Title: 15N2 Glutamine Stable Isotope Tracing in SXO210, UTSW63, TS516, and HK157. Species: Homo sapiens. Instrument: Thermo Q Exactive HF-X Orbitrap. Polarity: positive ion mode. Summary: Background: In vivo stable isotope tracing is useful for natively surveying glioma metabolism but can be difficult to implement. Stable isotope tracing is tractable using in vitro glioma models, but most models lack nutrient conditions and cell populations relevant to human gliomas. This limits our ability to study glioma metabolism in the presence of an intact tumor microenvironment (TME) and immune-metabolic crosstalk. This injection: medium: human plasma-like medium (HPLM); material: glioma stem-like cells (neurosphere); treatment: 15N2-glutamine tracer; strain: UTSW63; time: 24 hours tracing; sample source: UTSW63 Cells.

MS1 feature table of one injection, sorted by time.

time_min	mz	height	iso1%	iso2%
14.02	357.980	6.0e4	-	-
14.02	376.970	5.6e4	-	-
14.02	312.899	5.3e4	-	-
14.02	395.943	3.1e4	-	-
14.02	186.038	3.0e4	-	-
14.02	185.987	2.7e4	-	-
14.02	222.999	2.4e4	-	-
14.03	296.925	7.5e4	-	-
14.03	190.107	7.4e4	-	-
14.03	297.959	6.2e4	-	-
14.03	652.840	5.4e4	-	-
14.03	252.048	4.1e4	-	-
14.03	418.891	4.1e4	-	-
14.03	142.034	3.2e4	-	-
14.03	110.060	3.2e4	-	-
14.05	258.021	1.1e5	-	-
14.05	368.894	7.4e4	-	-
14.05	370.981	5.5e4	-	-
14.05	376.899	5.5e4	-	-
14.05	690.793	4.3e4	-	-
14.05	186.039	3.7e4	-	-
14.05	386.152	3.4e4	-	-
14.05	159.112	3.2e4	-	-
14.05	466.138	3.0e4	-	-
14.05	224.907	2.9e4	-	-
14.05	237.993	2.9e4	-	-
14.05	158.921	2.8e4	-	-
14.05	290.268	2.3e4	-	-
14.05	536.817	2.3e4	-	-
14.05	124.058	2.3e4	-	-
14.05	274.943	2.2e4	-	-
14.05	545.996	2.1e4	-	-
14.05	555.813	2.1e4	-	-
14.05	163.037	2.0e4	-	-
14.07	465.142	6.4e4	-	-
14.07	132.076	5.5e4	-	-
14.07	113.070	5.4e4	-	-
14.07	536.858	4.1e4	-	-
14.07	494.848	4.0e4	-	-
14.07	195.087	2.7e4	-	-
14.07	104.107	2.4e4	-	-
14.07	416.912	2.1e4	-	-
14.09	353.954	1.1e5	-	-
14.09	140.001	8.6e4	-	-
14.09	166.086	3.4e4	-	-
14.09	139.050	3.2e4	-	-
14.09	200.102	3.0e4	-	-
14.09	722.741	2.7e4	-	-
14.09	127.086	2.3e4	-	-
14.09	247.003	2.1e4	-	-
14.09	275.923	2.0e4	-	-
14.09	373.954	2.0e4	-	-
14.11	256.983	8.1e4	-	-
14.11	265.007	4.8e4	-	-
14.11	331.943	4.5e4	-	-
14.11	207.158	3.5e4	-	-
14.11	276.907	3.0e4	-	-
14.11	250.037	2.3e4	-	-
14.11	200.967	2.3e4	-	-
14.11	276.195	2.2e4	-	-
14.13	293.987	9.2e4	-	-
14.13	315.969	9.1e4	-	-
14.13	453.878	5.5e4	-	-
14.13	470.787	4.6e4	-	-
14.13	145.008	3.6e4	-	-
14.13	533.836	3.3e4	-	-
14.13	122.089	3.2e4	-	-
14.13	156.990	2.5e4	-	-
14.13	83.049	2.4e4	-	-
14.13	241.091	2.3e4	-	-
14.13	224.127	2.2e4	-	-
14.15	136.061	1.9e5	-	-
14.15	378.899	9.6e4	-	-
14.15	245.070	4.5e4	-	-
14.15	419.314	4.3e4	-	-
14.15	214.983	4.2e4	-	-
14.15	526.811	3.4e4	-	-
14.15	826.713	3.3e4	-	-
14.15	438.883	3.1e4	-	-
14.15	313.174	2.9e4	-	-
14.15	186.081	2.5e4	-	-
14.15	571.788	2.0e4	-	-
14.15	98.919	2.0e4	-	-
14.17	179.060	1.8e5	-	-
14.17	454.813	1.3e5	-	-
14.17	128.070	6.6e4	-	-
14.17	391.875	5.3e4	-	-
14.17	300.961	2.5e4	-	-
14.19	281.966	1.6e5	-	-
14.19	124.039	6.9e4	-	-
14.19	202.068	3.7e4	-	-
14.19	383.216	3.2e4	-	-
14.19	165.990	3.0e4	-	-
14.19	208.934	2.9e4	-	-
14.19	177.086	2.8e4	-	-
14.21	394.874	5.0e4	-	-
14.21	562.342	3.8e4	-	-
14.21	112.075	3.7e4	-	-
14.21	296.101	3.6e4	-	-
14.21	167.048	3.5e4	-	-
14.21	138.058	3.4e4	-	-
14.21	221.070	3.1e4	-	-
14.21	357.066	2.2e4	-	-
14.21	116.107	2.1e4	-	-
14.23	74.097	6.9e4	-	-
14.23	461.899	5.8e4	-	-
14.23	220.966	5.1e4	-	-
14.23	676.798	3.7e4	-	-
14.23	313.112	3.3e4	-	-
14.23	150.026	3.0e4	-	-
14.25	161.049	1.3e5	-	-
14.25	293.003	8.0e4	-	-
14.25	197.016	5.0e4	-	-
14.25	85.051	3.6e4	-	-
14.25	786.781	3.6e4	-	-
14.25	201.071	3.5e4	-	-
14.25	674.761	3.4e4	-	-
14.25	432.886	3.3e4	-	-
14.25	132.084	3.2e4	-	-
14.25	121.101	3.1e4	-	-
14.25	188.038	2.6e4	-	-
14.25	194.102	2.4e4	-	-
14.25	151.096	2.0e4	-	-
14.27	233.967	5.3e4	-	-
14.27	262.110	3.4e4	-	-
14.27	195.087	2.6e4	-	-
14.27	93.070	2.4e4	-	-
14.29	224.830	7.2e4	-	-
14.29	281.037	4.0e4	-	-
14.29	802.755	3.5e4	-	-
14.29	371.117	3.0e4	-	-
14.31	203.052	1.6e5	-	-
14.31	367.910	8.9e4	-	-
14.31	239.026	8.7e4	-	-
14.31	334.960	8.4e4	-	-
14.31	495.881	7.0e4	-	-
14.31	469.853	5.9e4	-	-
14.31	335.014	4.3e4	-	-
14.31	214.983	3.3e4	-	-
14.31	123.079	2.5e4	-	-
14.31	387.149	2.4e4	-	-
14.31	508.000	2.1e4	-	-
14.33	311.943	1.3e5	-	-
14.33	74.060	1.2e5	-	-
14.33	143.039	9.6e4	-	-
14.33	406.850	7.5e4	-	-
14.33	317.987	7.2e4	-	-
14.33	572.825	7.1e4	-	-
14.33	554.814	7.0e4	-	-
14.33	496.866	6.8e4	-	-
14.33	357.926	5.8e4	-	-
14.33	224.832	5.8e4	-	-
14.33	72.081	5.3e4	-	-
14.33	373.097	4.9e4	-	-
14.33	299.942	4.5e4	-	-
14.33	222.984	4.5e4	-	-
14.33	118.065	3.6e4	-	-
14.33	215.027	3.4e4	-	-
14.33	476.795	3.1e4	-	-
14.33	276.976	3.1e4	-	-
14.33	722.741	3.0e4	-	-
14.33	263.081	2.7e4	-	-
14.33	89.079	2.6e4	-	-
14.33	510.821	2.4e4	-	-
14.33	355.010	2.2e4	-	-
14.33	263.027	2.0e4	-	-
14.33	197.053	2.0e4	-	-
14.35	240.010	3.1e5	-	-
14.35	198.000	2.2e5	-	-
14.35	144.023	1.9e5	-	-
14.35	402.178	1.7e5	-	-
14.35	240.094	4.1e4	-	-
14.35	93.021	3.6e4	-	-
14.35	252.048	3.5e4	-	-
14.35	297.099	2.8e4	-	-
14.35	421.907	2.1e4	-	-
14.35	134.117	2.0e4	-	-
14.35	275.923	2.0e4	-	-
14.37	409.920	1.0e5	-	-
14.37	203.060	9.1e4	-	-
14.37	570.787	6.0e4	-	-
14.37	149.044	4.7e4	-	-
14.37	108.044	3.7e4	-	-
14.37	395.943	3.4e4	-	-
14.37	185.987	2.9e4	-	-
14.37	115.094	2.9e4	-	-
14.37	517.863	2.4e4	-	-
14.37	373.954	2.3e4	-	-
14.37	176.091	2.2e4	-	-
14.39	205.047	1.2e5	-	-
14.39	122.079	6.1e4	-	-
14.39	376.837	4.6e4	-	-
14.39	299.061	4.5e4	-	-
14.39	160.096	3.4e4	-	-
14.39	378.873	3.0e4	-	-
14.39	455.813	3.0e4	-	-
14.39	171.131	2.8e4	-	-
14.39	628.381	2.4e4	-	-
14.39	381.078	2.4e4	-	-
14.39	439.839	2.1e4	-	-
